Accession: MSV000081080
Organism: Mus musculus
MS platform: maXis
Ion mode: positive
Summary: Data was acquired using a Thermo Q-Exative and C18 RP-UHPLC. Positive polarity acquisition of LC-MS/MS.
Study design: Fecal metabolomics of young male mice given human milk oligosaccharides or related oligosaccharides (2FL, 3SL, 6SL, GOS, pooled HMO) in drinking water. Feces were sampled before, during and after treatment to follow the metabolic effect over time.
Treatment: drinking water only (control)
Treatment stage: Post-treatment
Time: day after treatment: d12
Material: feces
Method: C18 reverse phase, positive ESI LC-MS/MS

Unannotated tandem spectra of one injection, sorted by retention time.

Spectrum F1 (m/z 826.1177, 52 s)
{"Mz": [188.0706,189.0733,205.0970,622.0275,623.0292],
 "RelativeIntensity": [36,6,18,100,14]}

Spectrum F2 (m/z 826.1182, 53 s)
{"Mz": [188.0706,205.0965,622.0273,623.0289],
 "RelativeIntensity": [40,17,100,12]}

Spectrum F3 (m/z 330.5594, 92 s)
{"Mz": [144.0431,162.0550,163.0576,202.0172,220.0279,238.0377,246.0069,254.0320,264.0166,282.0269],
 "RelativeIntensity": [10,100,9,11,8,10,13,8,19,20]}

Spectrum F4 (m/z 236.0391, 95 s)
{"Mz": [116.0486,134.0607,144.0441,146.0580,162.0547,163.0577,192.0303,199.9995,202.0180,206.0097],
 "RelativeIntensity": [38,15,45,10,100,15,13,10,17,16]}

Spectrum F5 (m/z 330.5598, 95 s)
{"Mz": [162.0551,163.0567,202.0170,206.0134,220.0278,224.0240,238.0386,246.0071,264.0167,282.0276],
 "RelativeIntensity": [100,13,16,10,13,10,11,19,28,26]}

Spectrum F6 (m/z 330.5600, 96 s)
{"Mz": [134.0594,162.0551,163.0574,202.0168,218.0124,220.0278,238.0391,246.0071,264.0180,282.0275],
 "RelativeIntensity": [7,100,10,10,8,16,15,17,20,26]}

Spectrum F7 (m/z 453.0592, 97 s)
{"Mz": [110.0723,156.0753,162.0564,230.0433,246.0096,256.0467,264.0186,265.0191,282.0273,453.0552],
 "RelativeIntensity": [23,26,34,25,64,23,80,29,100,25]}

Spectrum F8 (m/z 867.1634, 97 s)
{"Mz": [264.0186,282.0270,453.0597,454.0619,455.0630,471.0700,472.0720],
 "RelativeIntensity": [4,6,100,21,5,23,7]}

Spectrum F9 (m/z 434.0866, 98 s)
{"Mz": [162.0552,190.0496,208.0601,230.0423,231.0455,246.0068,264.0170,282.0281],
 "RelativeIntensity": [24,4,6,100,4,5,7,12]}

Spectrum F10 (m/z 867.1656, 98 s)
{"Mz": [264.0169,282.0291,453.0593,454.0623,455.0620,471.0700,472.0717],
 "RelativeIntensity": [5,6,100,21,4,23,7]}

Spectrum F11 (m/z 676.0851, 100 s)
{"Mz": [379.0373,381.0482,396.0391,397.0481,399.0605,423.0274,425.0406,451.0221,469.0319,470.0340],
 "RelativeIntensity": [9,10,12,24,18,23,16,13,100,34]}

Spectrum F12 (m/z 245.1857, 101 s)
{"Mz": [116.0494,144.0443,162.0552,174.0226,192.0335,202.0167,206.0125,220.0284,224.0226,238.0381],
 "RelativeIntensity": [15,28,100,9,9,20,10,24,15,20]}

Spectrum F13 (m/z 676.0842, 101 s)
{"Mz": [381.0501,396.0364,397.0465,399.0605,423.0244,425.0410,451.0194,467.0342,469.0304,470.0338],
 "RelativeIntensity": [15,13,32,26,28,14,16,13,100,39]}

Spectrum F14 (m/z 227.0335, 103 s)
{"Mz": [116.0483,134.0596,144.0441,162.0555,172.0055,184.0077,192.0376,206.0063,210.0434,218.0112],
 "RelativeIntensity": [37,40,47,100,30,33,20,18,22,18]}

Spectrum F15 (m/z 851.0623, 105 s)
{"Mz": [230.0425,231.0460,437.0812,439.0692,644.0096],
 "RelativeIntensity": [100,16,5,9,16]}

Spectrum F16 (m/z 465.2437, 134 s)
{"Mz": [116.0681,122.0700,191.0929,192.0755,205.0475,208.0701,209.1035,237.0984,333.1317,350.1790],
 "RelativeIntensity": [19,16,36,18,27,16,63,100,24,29]}

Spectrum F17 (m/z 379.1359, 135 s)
{"Mz": [204.0882,216.0881,217.0877,230.1041,234.1233,240.0883,246.0972,258.0966,286.0930,287.0997],
 "RelativeIntensity": [23,100,19,20,14,30,49,15,56,13]}

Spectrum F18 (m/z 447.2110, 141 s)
{"Mz": [117.0355,145.0285,146.0306,149.0587,175.0382,177.0547,178.0590,311.0893,330.1178,359.1069],
 "RelativeIntensity": [5,47,8,5,11,100,8,11,6,6]}

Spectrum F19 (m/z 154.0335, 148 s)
{"Mz": [77.0379,105.0309,116.0479,117.0571,118.0685,124.8998,128.0507,145.0523,146.0598,147.0669],
 "RelativeIntensity": [11,10,10,20,14,11,100,17,56,17]}

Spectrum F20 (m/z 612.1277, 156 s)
{"Mz": [230.0121,248.0236,249.0263,266.0332,267.0367,284.0437,421.0700,422.0721,423.0716,439.0806],
 "RelativeIntensity": [38,58,9,58,11,7,100,25,5,21]}

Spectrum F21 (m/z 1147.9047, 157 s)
{"Mz": [199.1064,407.1649,425.1759,553.2217,766.7866,834.3084,835.3239,836.3198,980.3716,981.3705],
 "RelativeIntensity": [33,100,24,47,27,69,26,22,41,28]}

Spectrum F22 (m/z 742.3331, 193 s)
{"Mz": [217.1321,227.1026,232.0737,245.1295,329.1259,340.1896,358.2076,476.1955,529.2646,589.2767],
 "RelativeIntensity": [68,63,68,100,52,38,85,60,51,97]}

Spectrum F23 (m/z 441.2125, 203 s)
{"Mz": [98.0596,115.0847,147.0434,157.1084,204.1023,225.0923,226.0954,267.1003,285.1107,441.2110],
 "RelativeIntensity": [35,18,48,36,31,75,18,36,35,100]}

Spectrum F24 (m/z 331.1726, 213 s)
{"Mz": [119.0839,145.0647,215.0612,241.1983,259.1516,260.1537,269.1893,273.1683,294.0542,331.1724],
 "RelativeIntensity": [8,8,8,8,100,15,8,10,8,67]}

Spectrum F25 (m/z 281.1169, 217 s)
{"Mz": [103.0532,120.0801,121.0836],
 "RelativeIntensity": [20,100,21]}

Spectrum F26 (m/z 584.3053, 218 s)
{"Mz": [120.0800,181.0971,218.1026,260.1380,263.1378,276.1695,294.1771,331.1870,451.2343,584.3077],
 "RelativeIntensity": [71,100,66,94,78,59,89,59,61,59]}

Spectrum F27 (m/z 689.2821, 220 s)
{"Mz": [343.1636,344.1714,345.1757,440.2149,466.2309,469.2572,565.2991,591.3159,592.3193,689.2827],
 "RelativeIntensity": [49,100,17,10,12,25,25,23,11,64]}

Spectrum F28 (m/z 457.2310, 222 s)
{"Mz": [107.0481,120.0819,126.0905,144.1026,180.1026,206.1173,291.1694,292.1554,309.1805,310.1846],
 "RelativeIntensity": [22,11,36,18,25,100,13,18,43,10]}

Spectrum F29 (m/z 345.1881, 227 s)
{"Mz": [273.1667,274.1703,345.1875],
 "RelativeIntensity": [100,12,54]}

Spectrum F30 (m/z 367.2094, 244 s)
{"Mz": [110.0601,126.0913,146.0577,147.1175,157.1000,189.1282,233.0784,254.0979,365.1957,367.2091],
 "RelativeIntensity": [35,23,25,21,28,23,30,22,23,100]}

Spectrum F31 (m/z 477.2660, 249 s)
{"Mz": [187.1421,272.0375,370.1971,405.2441,406.2492,407.2475,433.1512,477.2661],
 "RelativeIntensity": [5,6,6,100,17,4,4,88]}

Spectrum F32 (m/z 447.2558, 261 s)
{"Mz": [134.0253,145.0999,177.0533,241.1574,287.1604,375.2340,376.2371,377.2447,445.2596,447.2542],
 "RelativeIntensity": [4,4,5,5,6,100,20,4,4,71]}

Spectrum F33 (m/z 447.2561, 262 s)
{"Mz": [375.2344,376.2379,445.2494,447.2561],
 "RelativeIntensity": [100,19,6,70]}

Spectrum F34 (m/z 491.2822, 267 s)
{"Mz": [128.0697,255.1709,351.1871,361.2187,407.2488,419.2607,420.2627,433.2722,489.3080,491.2812],
 "RelativeIntensity": [4,4,4,4,5,89,19,6,4,100]}

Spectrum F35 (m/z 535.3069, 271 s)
{"Mz": [107.0514,206.1157,255.1107,367.1116,405.2458,463.2857,464.2917,465.2952,479.3380,535.3063],
 "RelativeIntensity": [3,5,9,4,3,51,12,4,4,100]}

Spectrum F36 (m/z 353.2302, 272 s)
{"Mz": [81.0707,107.0849,145.1019,157.1000,159.1157,171.1128,173.0938,173.1327,223.1387,353.2275],
 "RelativeIntensity": [8,8,10,9,8,10,12,11,8,100]}

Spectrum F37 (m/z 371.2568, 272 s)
{"Mz": [119.0851,145.1014,147.1173,157.1016,159.1182,213.1650,223.1462,237.1626,353.2466,371.2550],
 "RelativeIntensity": [41,47,38,40,46,35,35,46,66,100]}

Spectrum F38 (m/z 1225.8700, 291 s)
{"Mz": [337.2513,355.2624,356.2657,373.2732,374.2756,375.2780,391.2832,409.2939,817.5804],
 "RelativeIntensity": [8,73,20,100,27,5,19,4,5]}

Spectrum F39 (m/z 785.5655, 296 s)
{"Mz": [299.1971,344.2587,361.2844,362.2877,365.3141,379.2944,380.2976,381.3005],
 "RelativeIntensity": [5,8,69,17,10,100,27,4]}

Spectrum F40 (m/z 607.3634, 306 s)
{"Mz": [147.0420,168.0990,271.1459,277.2184,279.2257,289.1530,299.1445,535.3452,536.3500,607.3642],
 "RelativeIntensity": [4,9,5,4,4,8,5,26,12,100]}

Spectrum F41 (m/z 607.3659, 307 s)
{"Mz": [168.1027,229.1387,271.1415,289.1545,469.2534,535.3443,536.3451,549.3636,567.2233,607.3651],
 "RelativeIntensity": [5,5,6,8,4,20,8,4,5,100]}

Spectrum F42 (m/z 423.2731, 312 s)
{"Mz": [114.0903,115.0867,130.0852,131.0836,145.1007,157.1001,177.1257,255.1652,353.2459,389.2664],
 "RelativeIntensity": [54,61,51,60,56,100,51,73,85,83]}

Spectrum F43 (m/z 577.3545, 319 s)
{"Mz": [176.1068,289.1901,317.1865,505.3341,506.3377,507.3394,577.3547],
 "RelativeIntensity": [2,6,2,46,12,3,100]}

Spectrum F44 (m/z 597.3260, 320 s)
{"Mz": [180.1019,210.0920,211.0954,228.1034,238.0867,239.0895,256.0966,323.1744,324.1770,351.1684],
 "RelativeIntensity": [19,74,15,18,100,17,36,56,14,27]}

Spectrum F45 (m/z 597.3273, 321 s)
{"Mz": [131.0697,146.0597,162.0559,180.1023,190.0499,208.0608,210.0910,238.0859,256.0951,323.1787],
 "RelativeIntensity": [23,100,42,66,30,24,29,60,29,23]}

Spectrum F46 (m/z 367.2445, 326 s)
{"Mz": [93.0690,109.1058,119.0850,135.0826,149.0577,153.0943,246.1376,334.3093,365.2640,367.2419],
 "RelativeIntensity": [13,13,21,17,12,13,20,15,13,100]}

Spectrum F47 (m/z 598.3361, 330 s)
{"Mz": [146.0599,162.0554,163.0594,180.1015,190.0501,191.0530,208.0604,209.0638,355.2643],
 "RelativeIntensity": [11,100,10,4,43,7,51,7,5]}

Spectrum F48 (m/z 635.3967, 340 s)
{"Mz": [337.2337,443.2596,563.3757,564.3801,565.3779,635.3966],
 "RelativeIntensity": [1,1,28,7,2,100]}

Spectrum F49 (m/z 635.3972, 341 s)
{"Mz": [373.2730,563.3768,564.3810,565.3798,635.3965],
 "RelativeIntensity": [1,25,7,2,100]}

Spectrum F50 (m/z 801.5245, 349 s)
{"Mz": [411.2499,412.2525,413.2653,414.2686],
 "RelativeIntensity": [90,27,100,21]}

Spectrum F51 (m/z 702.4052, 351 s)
{"Mz": [116.0702,229.1536,287.1746,333.1806,334.1833,446.2619,474.2585,587.3414],
 "RelativeIntensity": [4,4,16,100,23,6,13,6]}

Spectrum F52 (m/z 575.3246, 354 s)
{"Mz": [116.0697,158.0949,172.1167,229.1578,271.1802,272.1825,299.1751,300.1761,319.1837,412.2591],
 "RelativeIntensity": [13,14,15,10,100,25,42,11,21,12]}

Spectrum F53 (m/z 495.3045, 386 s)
{"Mz": [109.1010,119.0865,184.0741,185.0766,188.1441,189.1665,222.1263,223.1309,311.1834,495.3062],
 "RelativeIntensity": [25,42,35,26,39,27,100,37,33,66]}

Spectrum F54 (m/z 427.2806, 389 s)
{"Mz": [91.0539,135.0792,145.1005,149.0961,175.1103,189.1236,199.1449,253.1920,353.2056,427.2779],
 "RelativeIntensity": [16,21,19,14,25,15,13,14,14,100]}

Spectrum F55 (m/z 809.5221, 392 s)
{"Mz": [131.0674,149.1281,150.0691,335.2182,351.2501,481.3018,483.3050,737.4971,738.4989,809.5220],
 "RelativeIntensity": [2,2,1,1,2,2,6,6,5,100]}

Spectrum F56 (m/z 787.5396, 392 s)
{"Mz": [103.0736,117.0900,131.0703,132.0730,167.0703,247.1576,315.1955,355.2565,381.2172,427.2769],
 "RelativeIntensity": [17,10,100,11,11,10,25,10,10,10]}

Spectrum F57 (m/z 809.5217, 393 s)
{"Mz": [131.0738,347.1217,351.2445,481.3309,482.2839,483.3068,484.3118,737.5001,738.5019,809.5207],
 "RelativeIntensity": [4,2,4,2,2,2,2,6,3,100]}

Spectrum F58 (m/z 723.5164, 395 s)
{"Mz": [301.2137,317.2056,319.2227,320.2263,425.2670,427.2804,428.2826,429.2917,635.4105,635.9129],
 "RelativeIntensity": [7,4,44,6,6,100,20,5,5,5]}

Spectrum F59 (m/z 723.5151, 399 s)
{"Mz": [317.2072,319.2212,427.2812,428.2844,429.2858,445.2930],
 "RelativeIntensity": [11,6,100,39,6,4]}

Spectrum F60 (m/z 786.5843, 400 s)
{"Mz": [382.2920,383.2942,427.2808,428.2840,429.2878],
 "RelativeIntensity": [70,19,100,30,6]}
